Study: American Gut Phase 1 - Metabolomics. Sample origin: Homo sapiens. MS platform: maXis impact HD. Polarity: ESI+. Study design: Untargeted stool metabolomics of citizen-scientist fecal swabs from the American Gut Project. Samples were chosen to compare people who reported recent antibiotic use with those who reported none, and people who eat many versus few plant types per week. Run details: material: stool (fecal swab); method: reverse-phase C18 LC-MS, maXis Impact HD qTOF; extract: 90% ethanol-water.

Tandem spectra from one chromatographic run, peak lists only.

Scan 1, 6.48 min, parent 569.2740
# m/z  intensità
89.059  8
133.083  6
165.092  7
227.203  9
393.212  6
407.190  6
407.218  6
421.205  12
422.232  6
436.234  7
448.233  6
463.215  6
464.260  6
465.231  6
479.246  5
495.242  5
507.304  7
509.256  22
510.261  14
523.224  6
537.250  100
538.254  46
539.254  7
551.272  7
566.323  9
566.688  6
567.239  10
569.274  97

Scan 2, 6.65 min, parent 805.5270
# m/z  intensità
119.087  2
133.104  3
147.113  2
155.101  2
183.113  2
188.106  2
227.201  2
259.201  3
343.227  5
369.274  3
564.687  2
571.321  3
572.349  3
637.899  2
648.024  3
669.395  3
689.400  4
729.415  4
749.403  5
750.473  3
772.441  2
801.116  2
801.529  3
801.583  5
802.597  5
802.930  3
803.503  2
805.529  100

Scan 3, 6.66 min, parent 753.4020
# m/z  intensità
87.043  10
133.103  8
147.118  10
175.149  7
307.264  16
325.274  17
326.281  8
343.217  7
437.197  7
513.317  11
514.329  11
550.294  6
573.300  7
573.330  12
574.334  6
633.357  17
634.367  11
691.377  8
691.404  9
692.402  10
693.396  28
694.386  10
749.394  9
749.474  28
750.413  21
750.471  38
751.449  27
753.404  100

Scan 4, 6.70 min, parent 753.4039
# m/z  intensità
119.091  3
147.119  3
150.135  3
157.118  5
159.114  4
177.110  4
185.125  3
242.287  5
451.316  3
453.295  13
513.313  6
573.345  9
631.374  3
633.368  9
634.362  5
691.388  5
693.382  28
694.385  4
695.348  3
695.391  5
736.456  3
749.466  19
750.422  6
750.483  3
751.371  3
751.430  16
751.515  18
753.404  100

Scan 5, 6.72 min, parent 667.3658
# m/z  intensità
80.055  4
85.065  3
133.102  3
136.119  3
145.099  3
161.131  3
171.132  3
227.200  6
247.203  5
249.154  3
285.263  3
307.264  6
325.266  5
367.280  3
427.288  4
428.273  4
487.306  10
547.324  11
548.321  9
605.352  3
605.842  3
607.341  19
608.345  7
633.485  3
663.468  4
664.422  5
665.390  27
667.365  100

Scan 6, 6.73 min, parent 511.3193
# m/z  intensità
81.034  2
89.058  6
117.092  3
133.086  10
144.076  3
147.054  2
175.142  3
177.111  2
211.208  2
221.150  3
227.199  5
252.155  2
255.230  75
256.235  15
283.175  3
293.197  4
309.196  3
319.223  2
327.198  4
337.229  2
378.214  3
500.332  3
508.304  6
508.840  7
509.296  4
509.350  4
509.819  2
511.317  100

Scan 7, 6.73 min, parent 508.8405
# m/z  intensità
89.060  14
133.084  19
137.029  3
144.078  3
166.096  6
177.090  3
177.110  9
178.115  4
182.851  3
188.107  3
212.207  8
221.136  3
227.204  6
233.129  3
255.231  100
256.231  22
257.240  9
259.795  3
290.160  3
333.187  5
382.288  3
397.713  3
421.238  4
447.270  7
500.325  6
501.326  7
507.290  22
508.835  5

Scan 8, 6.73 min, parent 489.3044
# m/z  intensità
89.051  5
114.053  3
124.079  4
133.084  7
150.133  3
155.095  4
165.125  4
166.087  4
192.147  3
193.199  3
211.202  6
213.130  4
221.141  3
230.133  3
233.227  8
255.233  65
256.235  22
257.237  3
265.171  4
325.267  3
353.264  4
454.494  4
470.358  3
478.319  3
486.831  4
487.284  3
487.360  54
489.305  100

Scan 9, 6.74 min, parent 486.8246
# m/z  intensità
87.042  2
89.060  9
107.082  2
123.117  4
124.081  2
127.118  2
133.085  12
163.146  3
177.107  4
197.205  2
212.218  3
232.126  4
242.286  2
250.136  2
255.231  100
256.234  7
293.702  2
315.211  3
333.270  2
343.291  2
351.203  2
351.307  2
373.205  2
469.320  3
478.827  6
479.319  3
484.259  2
485.306  6

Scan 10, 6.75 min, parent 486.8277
# m/z  intensità
83.091  4
85.102  3
89.061  12
95.085  3
101.064  4
111.120  3
133.085  13
161.101  3
163.144  3
166.084  3
177.113  9
188.104  4
189.106  3
199.126  3
210.120  3
211.207  7
232.129  5
255.230  100
256.232  19
257.235  3
291.255  3
373.212  3
413.301  4
432.817  3
478.315  4
480.312  3
485.320  3
486.823  6

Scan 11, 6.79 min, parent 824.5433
# m/z  intensità
255.232  3
256.235  2
595.332  2
820.590  2
824.543  100

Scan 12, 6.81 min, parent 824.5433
# m/z  intensità
255.230  2
256.235  2
595.332  2
820.585  2
824.543  100

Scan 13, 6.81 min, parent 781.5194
# m/z  intensità
779.513  100
781.520  11

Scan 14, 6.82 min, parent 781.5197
# m/z  intensità
779.513  100
781.519  11

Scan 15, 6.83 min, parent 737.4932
# m/z  intensità
735.487  100
737.494  10

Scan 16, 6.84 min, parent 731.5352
# m/z  intensità
89.059  5
133.085  6
177.112  3
255.232  100
256.236  18
507.276  2
713.503  13
714.510  5
731.535  35

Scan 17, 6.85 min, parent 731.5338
# m/z  intensità
89.059  6
133.085  7
177.113  3
255.232  100
256.235  16
257.239  2
713.504  6
731.535  18

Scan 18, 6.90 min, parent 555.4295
# m/z  intensità
89.059  3
133.084  3
255.232  100
256.235  17
537.401  18
538.403  5
552.269  2
555.429  8

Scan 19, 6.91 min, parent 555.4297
# m/z  intensità
89.059  2
133.086  4
177.111  2
255.232  100
256.236  17
537.400  23
538.404  7
552.269  7
553.272  3
555.429  11

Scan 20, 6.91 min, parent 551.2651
# m/z  intensità
89.058  2
255.232  100
256.235  10
407.221  2
421.205  3
435.218  5
463.215  3
509.256  3
523.270  3
537.401  14
551.265  49

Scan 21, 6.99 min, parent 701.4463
# m/z  intensità
89.059  3
99.120  2
127.073  2
157.106  3
184.075  4
199.132  5
247.204  2
283.197  2
283.241  2
291.235  3
321.314  2
332.086  2
338.228  2
351.230  3
353.924  2
365.155  2
415.825  2
518.292  2
563.299  4
574.912  2
618.039  2
649.421  4
662.457  2
691.379  3
697.396  2
698.393  5
699.431  3
701.450  100

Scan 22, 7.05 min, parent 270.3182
# m/z  intensità
90.053  8
137.048  11
193.847  10
203.120  10
251.200  6
267.154  10
270.315  100

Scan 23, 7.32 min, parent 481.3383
# m/z  intensità
78.892  2
87.042  5
89.058  7
90.059  3
100.101  3
102.067  3
113.134  3
124.079  3
132.103  3
133.025  4
133.084  27
141.161  3
145.037  4
177.110  11
188.100  4
232.126  2
239.239  5
243.154  3
281.889  3
283.263  100
284.269  25
371.226  3
447.113  3
459.305  3
463.366  3
473.920  3
478.076  3
479.333  7

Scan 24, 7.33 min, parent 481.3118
# m/z  intensità
87.038  2
89.059  18
96.087  2
102.066  3
124.083  5
131.071  3
133.086  12
145.069  2
146.090  2
152.154  3
155.097  2
159.114  3
164.107  5
177.113  9
199.129  2
210.114  2
221.140  4
232.104  2
239.234  4
240.234  3
245.231  2
265.161  3
283.264  100
284.265  27
333.229  2
479.022  3
479.323  6
481.308  97

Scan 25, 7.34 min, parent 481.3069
# m/z  intensità
89.058  7
95.084  3
109.101  2
111.120  1
124.068  1
131.070  2
133.085  13
144.081  1
155.096  1
177.111  11
186.118  1
199.127  2
221.139  3
223.169  1
239.232  2
265.161  2
281.032  1
283.264  46
284.266  11
285.267  1
291.212  1
400.024  1
464.283  1
479.334  4
481.306  100

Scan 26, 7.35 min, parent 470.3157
# m/z  intensità
83.086  6
89.061  4
95.085  5
107.084  4
109.101  4
144.079  8
171.144  6
188.099  6
240.243  3
283.265  100
284.267  21
285.271  8
303.248  5
327.303  4
342.163  3
349.234  3
353.210  3
355.225  4
369.179  3
373.236  3
434.388  3
467.242  5
467.284  4
468.296  4
470.320  19

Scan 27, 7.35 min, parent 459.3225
# m/z  intensità
85.104  4
89.058  11
95.086  3
113.060  3
121.098  2
124.077  3
133.084  24
143.092  5
164.105  3
175.091  5
177.111  11
213.075  3
219.121  3
221.138  7
241.239  2
269.802  3
283.263  100
284.266  15
284.330  3
353.213  3
371.231  3
376.175  3
385.212  3
416.717  3
421.384  6
439.364  3
457.341  4
457.787  3

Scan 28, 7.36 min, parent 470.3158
# m/z  intensità
85.100  5
95.085  4
109.101  6
123.056  4
133.092  5
162.037  4
188.103  5
221.139  5
221.232  4
229.201  6
239.238  12
255.233  6
283.176  12
283.263  100
283.307  6
284.270  13
351.197  5
353.209  4
354.207  4
377.215  16
404.298  5
412.317  5
422.352  6
467.294  14
467.500  6
468.278  5
468.532  5
470.319  13

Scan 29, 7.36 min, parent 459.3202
# m/z  intensità
81.068  9
85.066  3
89.059  25
90.063  4
95.084  4
112.042  5
124.082  4
133.087  15
146.096  4
155.094  3
155.142  3
177.114  7
199.125  4
209.191  4
232.131  4
237.798  4
240.234  4
283.263  100
284.263  24
285.277  5
310.219  3
318.250  5
354.288  4
413.354  3
414.304  3
423.012  3
431.385  3
457.345  7

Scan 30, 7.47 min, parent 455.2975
# m/z  intensità
98.984  8
135.120  8
149.092  6
163.111  8
246.224  9
256.236  6
311.298  6
322.194  5
386.291  7
417.339  7
437.300  6
438.322  6
452.515  6
455.300  100

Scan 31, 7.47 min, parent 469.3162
# m/z  intensità
89.059  2
127.105  3
133.084  2
140.151  3
161.854  2
178.111  3
188.071  2
189.166  3
207.134  2
227.143  2
236.145  3
239.769  2
289.290  2
309.276  7
337.184  2
344.174  3
381.671  3
410.338  2
411.310  2
427.357  2
451.327  2
452.369  3
459.296  3
462.973  2
466.541  10
467.299  3
467.533  2
469.313  100

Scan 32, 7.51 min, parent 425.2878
# m/z  intensità
86.095  4
87.046  5
115.047  4
123.116  7
135.118  5
184.097  5
189.163  3
191.173  11
201.163  6
205.193  5
243.182  3
283.266  5
322.314  11
368.353  4
379.134  5
423.314  4
423.389  3
425.285  100

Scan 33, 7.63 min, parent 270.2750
# m/z  intensità
85.095  3
88.073  3
113.074  2
150.072  3
158.163  5
211.166  3
251.234  2
270.279  100

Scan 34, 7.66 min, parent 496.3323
# m/z  intensità
98.984  9
99.076  9
102.066  9
117.088  9
133.087  18
151.149  9
166.089  9
177.113  9
183.211  8
188.100  12
199.123  12
203.178  13
217.207  11
232.133  8
276.156  10
283.281  17
300.301  9
373.221  10
373.714  11
435.367  11
454.292  13
471.799  10
485.341  18
491.500  9
494.353  13
494.394  12
494.567  43
496.331  100

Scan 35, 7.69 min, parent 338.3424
# m/z  intensità
83.080  7
86.058  9
114.089  14
121.006  8
149.130  9
153.153  9
154.125  9
156.135  5
170.154  10
226.209  5
237.214  8
238.107  7
240.237  7
270.086  6
279.241  14
282.284  6
291.304  8
309.946  6
319.234  9
321.309  7
322.839  5
323.099  5
336.212  5
338.344  100

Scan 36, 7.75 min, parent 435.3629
# m/z  intensità
93.071  3
98.984  100
116.996  17
149.019  4
170.002  4
175.115  4
177.152  5
179.108  4
183.118  4
183.991  4
193.096  4
195.000  5
195.049  5
212.988  4
213.127  4
247.007  4
255.238  5
264.872  5
266.303  5
267.167  8
297.212  4
297.279  5
301.965  4
311.290  3
351.327  5
374.313  3
397.329  7
433.293  10

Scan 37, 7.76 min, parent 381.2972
# m/z  intensità
87.040  5
89.061  5
113.019  6
123.118  6
127.110  4
133.096  6
149.095  5
191.179  7
198.182  4
259.201  5
261.254  5
282.126  5
285.259  4
319.307  4
338.295  4
338.347  13
347.162  4
379.293  4
381.300  100

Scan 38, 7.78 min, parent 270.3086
# m/z  intensità
98.106  77
121.100  54
179.081  51
195.175  54
201.190  77
214.184  100
230.273  91

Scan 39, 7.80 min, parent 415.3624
# m/z  intensità
81.068  6
119.085  4
137.059  5
148.121  4
150.068  5
151.019  5
151.075  100
152.074  6
159.070  6
175.079  5
177.089  6
178.092  6
191.107  29
192.108  12
206.105  5
215.133  8
216.135  5
231.141  4
265.251  4
271.171  5
309.276  11
310.297  6
351.344  4
357.269  5
396.321  4
413.318  8
413.393  5
415.360  18

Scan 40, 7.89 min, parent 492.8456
# m/z  intensità
80.054  3
81.069  4
83.085  2
85.065  3
85.100  3
89.058  16
90.062  2
95.083  3
102.067  4
124.080  2
133.085  18
134.087  6
153.162  3
155.105  3
177.112  5
190.123  3
199.127  7
221.144  7
239.148  3
243.125  3
254.145  3
267.269  3
311.252  4
311.296  100
312.298  12
409.502  3
484.350  3
490.426  3

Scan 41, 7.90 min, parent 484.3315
# m/z  intensità
81.031  3
81.070  2
85.101  3
89.029  3
99.081  2
111.119  2
115.111  3
133.092  5
137.134  7
138.134  3
151.132  3
166.087  7
173.156  3
177.111  2
188.102  2
198.911  3
219.115  3
249.252  3
269.278  5
311.238  2
311.294  100
312.296  13
313.275  2
337.233  2
378.208  3
385.201  3
482.316  3
482.372  4

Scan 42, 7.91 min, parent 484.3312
# m/z  intensità
81.071  8
83.087  8
85.098  5
97.103  3
98.933  3
109.100  3
123.115  3
133.089  3
137.131  6
144.072  5
165.090  3
166.083  6
177.116  3
188.102  4
206.127  4
227.201  3
249.270  4
311.294  100
312.300  41
313.298  7
333.177  3
343.246  3
355.333  4
394.798  3
418.721  3
463.250  3
481.343  5
482.545  3

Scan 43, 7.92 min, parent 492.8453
# m/z  intensità
80.053  6
83.083  4
89.061  15
95.084  9
98.983  3
103.041  7
133.083  19
150.132  5
165.163  5
177.110  10
208.060  5
223.803  5
244.084  4
253.134  4
267.267  6
269.299  5
280.166  4
311.296  100
312.270  5
312.304  10
377.210  4
454.263  4
470.967  6
475.280  5

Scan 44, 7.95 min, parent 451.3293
# m/z  intensità
81.072  9
87.047  9
89.062  6
109.102  10
133.087  24
135.118  10
175.094  8
177.087  11
177.109  17
183.177  7
185.188  10
213.003  7
239.149  8
265.161  6
267.270  10
311.299  100
312.293  16
330.194  12
332.110  14
353.216  14
384.333  7
397.230  7
431.224  6
431.354  10
448.288  6
448.787  7
449.188  8
449.335  10

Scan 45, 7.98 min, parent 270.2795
# m/z  intensità
229.128  3
270.281  100

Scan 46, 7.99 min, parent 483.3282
# m/z  intensità
85.099  6
89.053  7
98.986  10
115.056  7
145.092  8
155.108  6
192.184  6
195.176  5
207.119  6
240.237  7
265.255  4
271.185  4
294.127  4
311.288  5
313.268  5
431.738  5
436.380  6
464.287  6
464.424  8
468.158  5
480.556  4
481.277  9
481.344  6
481.556  5
483.334  100

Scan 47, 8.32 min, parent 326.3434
# m/z  intensità
130.118  8
226.064  5
266.280  6
283.266  10
284.268  9
298.082  5
310.311  5
326.346  100

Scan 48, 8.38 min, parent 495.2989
# m/z  intensità
89.059  13
98.984  20
100.885  7
113.136  8
155.009  9
195.118  11
197.140  11
205.104  12
206.069  11
236.219  8
242.167  7
242.281  6
267.167  20
298.240  8
341.271  9
391.196  8
417.377  7
420.339  7
435.267  7
457.358  9
477.824  8
493.209  11
493.367  7
493.565  20
495.293  100

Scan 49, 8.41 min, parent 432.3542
# m/z  intensità
91.051  5
98.961  8
98.984  100
112.118  5
127.143  5
135.073  8
149.061  6
151.075  8
152.080  11
158.104  6
163.111  4
164.083  10
176.086  5
189.094  4
190.081  7
191.105  49
192.108  10
203.103  8
213.091  5
238.185  4
265.258  4
267.169  13
270.771  6
294.279  4
301.097  5
396.324  4
399.323  5
432.360  50

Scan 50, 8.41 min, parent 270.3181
# m/z  intensità
121.100  5
136.038  5
223.208  6
245.878  4
270.314  100

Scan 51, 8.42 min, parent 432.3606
# m/z  intensità
81.069  5
85.101  7
98.984  95
99.110  3
109.101  3
111.119  3
112.119  3
116.999  14
123.085  4
127.150  3
147.080  5
151.073  9
152.085  6
164.084  29
165.087  5
177.089  3
189.089  17
190.102  6
191.107  100
192.112  13
193.107  3
203.109  4
229.016  3
236.865  3
267.169  9
412.379  3
414.341  10
432.361  88
